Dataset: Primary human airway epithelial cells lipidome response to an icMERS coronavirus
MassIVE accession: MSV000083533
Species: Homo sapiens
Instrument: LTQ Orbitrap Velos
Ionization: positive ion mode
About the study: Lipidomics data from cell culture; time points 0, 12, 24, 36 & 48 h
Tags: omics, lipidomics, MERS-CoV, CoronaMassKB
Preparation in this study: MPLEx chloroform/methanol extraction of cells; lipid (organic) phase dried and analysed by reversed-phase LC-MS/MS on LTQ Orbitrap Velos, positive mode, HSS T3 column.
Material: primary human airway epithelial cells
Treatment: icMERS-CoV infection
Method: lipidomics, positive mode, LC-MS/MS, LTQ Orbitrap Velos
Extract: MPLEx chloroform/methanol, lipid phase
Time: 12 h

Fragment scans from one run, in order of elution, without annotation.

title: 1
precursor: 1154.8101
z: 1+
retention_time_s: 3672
mz_values: [1137.087,568.346,567.366,668.846,992.820,552.393,578.309,551.288,566.409,948.779,785.797,498.523,914.712,595.651,1119.321,764.750,526.374,492.695]
intensity_values: [999,753,718,670,510,414,313,297,252,212,190,178,172,170,163,148,147,147]

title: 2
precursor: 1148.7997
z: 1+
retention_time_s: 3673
mz_values: [522.495,986.944,546.425,662.876,1130.906,643.788,644.821,562.399,544.524,545.436,661.877,560.432,987.931,824.828,1101.178,1075.150,800.706,520.330]
intensity_values: [999,395,392,318,245,211,183,165,164,144,121,118,87,81,76,72,72,68]

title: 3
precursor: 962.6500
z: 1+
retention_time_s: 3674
mz_values: [356.104,357.107,358.110,258.127,259.131]
intensity_values: [999,824,221,76,56]

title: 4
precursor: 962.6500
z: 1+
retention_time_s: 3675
mz_values: [356.169,357.119,258.136,358.103,259.122]
intensity_values: [999,658,144,117,84]

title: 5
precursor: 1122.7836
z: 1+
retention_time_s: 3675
mz_values: [520.359,636.804,1105.039,536.311,518.303,562.447,635.872,784.652,617.845,618.817,634.843,512.375,960.971,463.280,522.370,856.777,732.728,548.555]
intensity_values: [999,635,412,382,368,319,285,258,256,255,211,167,158,150,142,137,131,130]

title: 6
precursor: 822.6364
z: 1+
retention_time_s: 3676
mz_values: [184.044,681.715,763.744,556.502,642.814,762.826,779.793,804.715,506.564,639.781,660.831]
intensity_values: [999,936,429,186,108,77,63,57,48,45,40]

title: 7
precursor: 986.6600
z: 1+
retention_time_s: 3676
mz_values: [356.116,357.074,258.094,358.069,259.102]
intensity_values: [999,278,154,43,42]

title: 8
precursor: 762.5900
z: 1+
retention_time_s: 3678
mz_values: [184.020,185.004,621.651,292.284,186.014]
intensity_values: [999,120,108,95,30]

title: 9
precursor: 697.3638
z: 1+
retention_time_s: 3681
mz_values: [680.192,323.369,678.770,340.070,305.375,566.726]
intensity_values: [999,895,540,266,153,95]

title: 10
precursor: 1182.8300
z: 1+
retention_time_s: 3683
mz_values: [1165.000,813.903,580.395,596.487,581.359,570.436,1021.083,606.630,595.435,582.395,388.673,860.162,577.335,429.334,529.958,696.764,540.445,622.513]
intensity_values: [999,775,343,269,266,227,226,207,190,182,179,166,163,160,156,150,131,127]

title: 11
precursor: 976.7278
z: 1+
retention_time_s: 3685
mz_values: [958.835,634.738,796.859,372.177,814.841,959.571,371.268,356.236,370.070,652.980,942.113,871.712,390.189]
intensity_values: [999,241,160,76,72,57,51,41,41,36,36,34,33]

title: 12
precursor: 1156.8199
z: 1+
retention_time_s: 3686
mz_values: [787.725,670.786,994.895,570.419,995.862,582.464,1139.142,596.458,786.755,598.612,522.420,546.448,554.596,1111.104,595.676,917.041,580.334,639.742]
intensity_values: [999,659,650,645,515,414,407,368,367,306,289,262,243,199,194,179,177,174]

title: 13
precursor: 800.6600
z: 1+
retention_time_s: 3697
mz_values: [659.740,184.086,658.768,657.811,782.884,185.060]
intensity_values: [999,295,129,67,57,38]

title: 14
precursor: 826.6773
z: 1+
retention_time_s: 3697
mz_values: [184.028,685.708,767.596,808.818,185.029,684.717,768.674,683.801]
intensity_values: [999,796,529,224,139,107,35,33]

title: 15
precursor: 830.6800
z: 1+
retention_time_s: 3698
mz_values: [184.023,812.767,645.718,185.024,668.802,772.712,771.767]
intensity_values: [999,532,183,136,115,64,55]

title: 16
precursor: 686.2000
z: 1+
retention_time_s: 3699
mz_values: [361.026,359.028,149.045,360.029,225.043,221.084,357.067,355.070,343.016,341.017,239.095,285.009,167.055,342.018,287.006,299.062,356.071,431.087]
intensity_values: [999,965,635,523,500,482,453,431,419,413,343,330,229,225,215,213,206,203]

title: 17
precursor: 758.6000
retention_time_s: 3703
mz_values: [391.334,390.344,392.296,184.025,740.699,368.359,617.696,369.354,367.396,419.338,420.390,418.326,739.725]
intensity_values: [999,652,552,518,355,244,174,157,150,150,108,90,64]

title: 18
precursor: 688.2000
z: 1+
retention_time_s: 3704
mz_values: [361.026,362.026,363.023,357.067,343.015,149.045,359.031,360.029,225.043,227.040,221.084,151.042,283.263,287.006,241.091,356.070,358.068,223.080]
intensity_values: [999,465,439,431,414,404,350,325,275,267,221,215,213,207,197,177,172,171]

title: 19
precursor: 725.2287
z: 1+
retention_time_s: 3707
mz_values: [706.781,707.740,681.632,364.308,390.346,666.651,608.897,682.638,627.662,664.730,688.765,361.357,708.674,351.416,689.862,665.782,386.403,669.654]
intensity_values: [999,644,514,413,376,261,241,205,198,196,158,144,137,134,126,111,99,96]

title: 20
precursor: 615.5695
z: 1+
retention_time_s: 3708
mz_values: [597.690,305.343,596.739,287.350,265.327,598.605,579.757,137.046,557.748,357.322,359.286,315.379]
intensity_values: [999,574,124,121,75,73,72,43,39,32,31,30]

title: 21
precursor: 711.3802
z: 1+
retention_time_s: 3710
mz_values: [337.382,694.249,319.350,340.036,692.741,590.741,612.792,577.699,580.814,665.586,338.076,441.298,591.813,613.686,437.421]
intensity_values: [999,903,259,238,205,101,84,70,61,58,54,38,36,34,30]

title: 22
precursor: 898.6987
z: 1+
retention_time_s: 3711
mz_values: [713.794,840.826,881.022,294.101,881.919,603.708,839.918,839.134,364.291,316.337,337.299,823.133,560.619,184.167,336.294,646.650]
intensity_values: [999,439,250,199,102,69,57,56,43,41,37,36,35,34,31,30]

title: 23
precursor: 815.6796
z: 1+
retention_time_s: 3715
mz_values: [184.073,185.077,186.077]
intensity_values: [999,237,114]

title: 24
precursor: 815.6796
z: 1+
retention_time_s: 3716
mz_values: [184.069,631.702,185.086,798.875,186.036,654.881]
intensity_values: [999,519,371,235,142,31]

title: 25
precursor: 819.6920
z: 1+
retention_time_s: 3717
mz_values: [184.044,634.703,801.796,760.711,184.911]
intensity_values: [999,197,162,64,50]

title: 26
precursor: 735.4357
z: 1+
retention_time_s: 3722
mz_values: [379.397,184.104,718.301,361.421,593.767,322.052,716.598,594.770,393.417,395.458,394.369,185.091,396.486,637.662,615.786,592.781]
intensity_values: [999,959,569,345,338,295,110,99,80,78,77,68,54,53,45,39]

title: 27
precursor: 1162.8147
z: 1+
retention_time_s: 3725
mz_values: [676.824,675.867,658.838,1000.962,657.766,656.984,674.761,660.802,560.276,576.425,1145.115,558.447,1000.030,837.984,562.379,838.894,578.344,1047.227]
intensity_values: [999,848,591,420,384,314,274,218,212,192,179,123,118,107,107,104,100,96]

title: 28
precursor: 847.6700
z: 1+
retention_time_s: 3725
mz_values: [662.730,184.082,788.714,829.937,185.083,661.817,789.858,706.833,660.835,804.857,749.807,186.037,817.875,838.299,787.882]
intensity_values: [999,826,556,339,193,141,126,90,89,71,49,48,46,46,36]

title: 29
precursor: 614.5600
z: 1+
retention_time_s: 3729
mz_values: [264.269,469.516,250.253,262.253,95.086,252.267,265.272,146.154,282.279,554.583,568.587,468.516]
intensity_values: [999,125,77,67,60,47,46,45,40,35,33,32]

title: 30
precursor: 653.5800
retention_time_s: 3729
mz_values: [635.616,300.289,282.279,301.293,617.607,283.282,264.268,318.299,265.271,319.303]
intensity_values: [999,191,180,150,147,141,95,89,78,67]

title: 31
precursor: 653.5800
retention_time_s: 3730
mz_values: [635.675,617.699,636.314]
intensity_values: [999,75,33]

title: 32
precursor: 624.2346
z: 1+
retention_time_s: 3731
mz_values: [225.043,221.084,239.095,149.045,222.084,226.043,299.062,240.095,295.103,296.104,300.063,167.055,282.052,281.051,150.043,356.071,370.123,369.123]
intensity_values: [999,949,704,630,513,451,432,421,419,338,295,209,163,160,115,114,109,72]

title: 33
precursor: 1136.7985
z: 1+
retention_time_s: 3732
mz_values: [649.803,650.766,632.794,974.946,630.784,648.777,631.750,534.567,1119.179,533.346,973.970,526.404,634.036,550.029,548.376,956.957,560.430,578.436]
intensity_values: [999,647,632,438,387,300,281,137,130,126,121,119,107,97,82,74,67,61]

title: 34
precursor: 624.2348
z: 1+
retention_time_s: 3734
mz_values: [221.084,225.043,239.095,149.045,295.103,299.062,281.051,167.055,369.122,313.114,355.070,359.029,227.022,207.032,209.011]
intensity_values: [999,933,745,539,497,479,224,186,173,110,107,50,49,44,30]

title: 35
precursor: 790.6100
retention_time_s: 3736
mz_values: [184.073,185.077,186.077]
intensity_values: [999,236,104]

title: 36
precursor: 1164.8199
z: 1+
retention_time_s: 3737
mz_values: [562.345,560.283,678.847,578.381,1018.118,576.346,592.339,561.439,868.802,1148.044,432.367,604.505,826.864,554.360,1023.866,1147.146,854.900,840.885]
intensity_values: [999,882,806,709,536,534,401,379,332,322,317,277,277,257,255,245,243,237]

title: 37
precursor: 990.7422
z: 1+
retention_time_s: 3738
mz_values: [972.914,385.254,384.152,258.132,356.152,406.275,386.177,362.264,376.223,973.588,378.228,759.691,404.391,266.252,333.260,666.801,380.244,403.062]
intensity_values: [999,960,846,755,406,331,321,299,284,231,213,207,198,195,184,180,179,171]

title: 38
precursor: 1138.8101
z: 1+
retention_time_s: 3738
mz_values: [522.456,578.303,552.334,1121.015,562.459,632.689,536.369,534.232,1078.869,561.347,526.344,535.369,480.422,309.099,651.957,484.275,510.279,650.762]
intensity_values: [999,512,406,381,240,237,219,215,191,190,178,173,167,154,144,136,131,128]

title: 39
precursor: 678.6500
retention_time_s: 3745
mz_values: [566.347,622.410,184.073,565.344,510.278,660.617,457.971,668.949,540.099,412.435,193.801,117.069,605.537,538.100,542.587,161.116,329.053,601.682]
intensity_values: [999,645,448,215,77,66,59,59,50,49,48,48,47,45,45,43,41,41]

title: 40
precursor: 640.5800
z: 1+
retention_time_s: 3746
mz_values: [264.269,292.299,622.606,283.265,300.290,265.270,282.278,95.085,301.294,266.285,284.291,604.596,362.303,109.101,268.248,418.923,564.447,211.835]
intensity_values: [999,468,350,131,83,82,82,73,60,60,52,49,45,38,37,37,37,36]

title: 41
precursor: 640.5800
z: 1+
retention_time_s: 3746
mz_values: [623.676,605.685,622.782,340.349,339.350,341.360,621.781,604.729,603.735,282.336,356.419]
intensity_values: [999,977,942,619,429,413,134,87,68,38,33]

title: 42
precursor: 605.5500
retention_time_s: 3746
mz_values: [605.544,95.086,265.253,109.101,97.101,135.117,121.101,266.256,111.117,123.117,247.242,149.132,96.089,137.132,136.120,107.086,110.104,248.245]
intensity_values: [999,217,145,143,133,106,101,91,79,67,56,52,43,34,33,32,30,30]

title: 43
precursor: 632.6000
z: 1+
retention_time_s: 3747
mz_values: [614.675,602.705,264.279,368.410]
intensity_values: [999,202,117,30]

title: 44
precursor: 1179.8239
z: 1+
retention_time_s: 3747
mz_values: [594.399,1163.059,578.359,576.305,577.437,593.440,567.485,568.456,524.362,498.523,478.444,1019.015,603.736,605.979,575.484,552.299,497.451,443.066]
intensity_values: [999,789,762,574,544,316,316,310,295,274,241,229,228,208,190,188,184,161]

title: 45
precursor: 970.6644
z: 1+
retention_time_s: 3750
mz_values: [356.148,258.128,357.133]
intensity_values: [999,155,137]

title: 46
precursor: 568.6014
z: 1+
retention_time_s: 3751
mz_values: [300.356,550.656,268.277,296.360,267.264,301.317,522.660,282.311,551.658,549.718,312.380,506.726,269.290]
intensity_values: [999,318,226,176,176,100,82,50,44,42,36,33,33]

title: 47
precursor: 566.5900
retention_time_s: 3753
mz_values: [267.314,548.673,300.354,282.319,281.313,549.667,309.376,537.801,299.325,268.307,547.689]
intensity_values: [999,427,148,126,75,75,75,44,39,36,34]

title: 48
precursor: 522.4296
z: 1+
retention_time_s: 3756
mz_values: [221.089,504.537,117.015,268.304,503.535,129.004,143.051]
intensity_values: [999,129,94,91,90,57,49]

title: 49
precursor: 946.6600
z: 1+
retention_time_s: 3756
mz_values: [356.105,357.108,358.110,258.127,259.131]
intensity_values: [999,755,210,77,56]

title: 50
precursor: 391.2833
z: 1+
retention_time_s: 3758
mz_values: [279.158,148.975,292.327,113.110,261.128,167.009,71.070,373.306]
intensity_values: [999,754,315,273,227,161,118,69]

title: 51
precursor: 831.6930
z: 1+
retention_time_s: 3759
mz_values: [184.010,813.782,646.775]
intensity_values: [999,146,105]

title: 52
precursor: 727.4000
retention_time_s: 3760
mz_values: [351.366,710.501,709.852,352.390,364.302,708.779,342.064,340.030,333.362,390.387,334.369,596.762,365.415,341.067,335.338,363.359,391.343,691.922]
intensity_values: [999,675,647,519,321,218,197,190,154,153,150,127,99,89,81,66,50,31]

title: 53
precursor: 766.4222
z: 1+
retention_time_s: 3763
mz_values: [723.642,707.680,586.745,625.651,390.312,748.886,749.688,264.280,668.719,377.417,292.302,604.764,616.649,748.116,404.410,708.552,588.755,293.338]
intensity_values: [999,635,388,366,310,253,183,163,134,121,101,92,87,86,80,77,71,69]

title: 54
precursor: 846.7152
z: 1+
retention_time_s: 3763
mz_values: [661.710,684.696,184.018,787.739,660.744,828.828,659.729,705.760,803.734,788.856]
intensity_values: [999,434,206,161,85,67,52,45,32,31]

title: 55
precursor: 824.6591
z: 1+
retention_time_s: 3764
mz_values: [683.734,184.043,765.780,644.775,781.741]
intensity_values: [999,284,125,52,32]

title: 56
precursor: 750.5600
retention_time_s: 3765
mz_values: [184.084,707.658,626.732,390.377,609.713,185.181,732.688,603.734,364.305,451.469,186.140,361.424,607.772,731.700,412.383,388.459,733.695,608.755]
intensity_values: [999,569,549,450,285,278,200,97,87,87,67,63,62,56,51,49,48,37]

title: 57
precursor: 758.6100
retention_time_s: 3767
mz_values: [617.685,184.082,393.365,392.366,394.350,740.752,365.320,366.375,391.354,390.350,367.360,364.321,419.372,368.360,739.740,420.378,395.420]
intensity_values: [999,433,367,330,245,217,147,139,131,110,86,71,43,38,36,33,31]

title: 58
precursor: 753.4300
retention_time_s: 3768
mz_values: [390.318,391.315,710.649,709.644,735.696,364.355,363.359,414.387,612.726,734.935,655.798,393.344,629.729,736.723,362.295,694.642,392.340,628.635]
intensity_values: [999,894,684,653,469,221,205,124,104,86,68,67,61,59,52,52,50,41]

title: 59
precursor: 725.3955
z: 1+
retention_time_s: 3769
mz_values: [351.395,708.378,333.357,340.046,707.182]
intensity_values: [999,544,282,208,66]

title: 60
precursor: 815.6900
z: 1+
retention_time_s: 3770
mz_values: [184.100,797.870,185.059,186.140]
intensity_values: [999,175,133,32]
